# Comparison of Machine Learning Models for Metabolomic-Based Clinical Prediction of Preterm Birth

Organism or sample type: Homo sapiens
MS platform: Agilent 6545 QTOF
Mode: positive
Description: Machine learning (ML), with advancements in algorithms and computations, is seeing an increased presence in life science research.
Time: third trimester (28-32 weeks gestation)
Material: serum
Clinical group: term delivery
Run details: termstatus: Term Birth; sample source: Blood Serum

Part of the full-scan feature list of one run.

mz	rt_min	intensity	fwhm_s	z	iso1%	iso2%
143.959	13.07	1.4e3	5	-	-	-
145.955	13.07	5.8e2	5	-	-	-
514.445	13.09	6.3e2	9	-	-	-
107.966	13.09	6.1e2	106	-	-	-
406.328	13.10	1.5e3	8	1	27	-
513.351	13.12	1.3e3	3	1	31	-
535.396	13.12	1.3e3	3	1	28	-
140.068	13.12	9.3e2	4	-	-	-
589.442	13.12	6.8e2	3	-	-	-
615.457	13.12	5.6e2	3	-	-	-
489.353	13.12	5.4e2	4	-	-	-
607.391	13.12	1.1e3	3	1	37	-
437.192	13.12	5.8e2	6	-	-	-
380.208	13.13	2.8e3	7	-	-	-
216.923	13.13	6.9e2	32	-	-	-
382.204	13.14	9.5e2	7	-	-	-
586.503	13.14	9.2e2	4	1	39	-
339.182	13.15	9.7e2	7	-	-	-
381.212	13.16	6.4e2	7	-	-	-
122.097	13.71	5.2e2	69	-	-	-
494.565	13.77	6.3e2	71	-	-	-
146.980	13.86	2.7e3	103	-	-	-
286.906	13.97	5.4e2	34	-	-	-
522.596	14.00	1.3e3	77	-	-	-
617.473	14.07	1.2e3	4	1	31	-
519.401	14.07	1.5e3	3	1	29	-
542.477	14.07	8.5e2	3	1	40	-
523.599	14.09	5.2e2	78	-	-	-
123.092	14.23	1.5e3	254	-	-	-
365.135	14.32	9.8e2	104	-	-	-
124.087	14.34	9.6e2	100	-	-	-
105.953	14.34	7.2e2	99	-	-	-
414.269	14.38	5.6e2	6	-	-	-
436.342	14.39	9.4e2	5	-	-	-
413.266	14.40	2.6e3	5	-	-	-
393.296	14.45	2.9e3	4	1	22	-
416.372	14.45	5.4e2	7	-	-	-
103.955	14.47	1.6e3	101	-	-	-
629.232	14.55	6.2e2	5	-	-	-
585.269	14.55	3.4e3	5	1	33	-
584.261	14.55	6.4e2	5	-	-	-
299.138	14.56	5.7e2	6	-	-	-
338.341	14.66	1.7e3	7	-	-	-
140.995	14.72	3.8e3	16	-	-	-
185.989	14.73	1.2e3	16	-	-	-
57.934	14.74	6.3e2	13	-	-	-
252.973	14.74	5.9e2	26	-	-	-
139.987	14.74	3.7e3	15	-	-	-
114.956	14.74	3.0e3	14	-	-	-
115.964	14.74	2.4e3	13	-	-	-
111.020	14.74	1.1e3	10	-	-	-
113.947	14.74	6.4e2	18	-	-	-
85.941	14.75	2.4e3	14	-	-	-
245.880	14.75	2.2e3	13	1	19	-
203.971	14.75	2.1e3	10	-	-	-
124.964	14.75	1.5e3	10	-	-	-
133.930	14.75	1.1e3	10	-	-	-
78.999	14.75	8.8e2	7	-	-	-
92.006	14.75	7.7e2	9	-	-	-
160.949	14.75	1.3e3	11	-	-	-
87.936	14.75	9.1e2	14	-	-	-
71.990	14.75	5.6e2	6	-	-	-
176.953	14.75	5.5e2	10	-	-	-
141.983	14.76	1.4e3	16	-	-	-
117.959	14.76	1.2e3	11	-	-	-
92.503	14.76	1.1e3	7	-	-	-
116.952	14.76	1.1e3	11	-	-	-
135.926	14.76	7.9e2	8	-	-	-
138.980	14.76	7.5e2	8	-	-	-
125.972	14.76	5.6e2	16	-	-	-
162.945	14.76	5.1e2	12	-	-	-
70.991	14.76	3.2e3	7	-	-	-
126.967	14.76	2.4e3	17	-	-	-
101.964	14.76	1.7e3	16	-	-	-
142.991	14.76	1.5e3	16	-	-	-
147.952	14.76	5.8e2	21	-	-	-
91.008	14.77	1.3e3	9	-	-	-
84.946	14.77	1.2e3	15	-	-	-
187.983	14.77	7.3e2	18	-	-	-
174.956	14.77	7.2e2	11	-	-	-
244.885	14.77	7.2e2	13	-	-	-
75.945	14.77	6.7e2	17	-	-	-
188.979	14.77	1.0e3	16	-	-	-
116.972	14.77	5.8e2	18	-	-	-
102.954	14.77	5.8e2	16	-	-	-
128.963	14.78	9.4e2	15	-	-	-
281.247	14.81	1.5e3	10	-	-	-
317.268	14.82	8.6e2	11	-	-	-
614.534	14.88	5.8e2	7	-	-	-
619.490	14.92	1.7e3	12	1	39	-
653.427	14.92	1.2e3	13	1	40	-
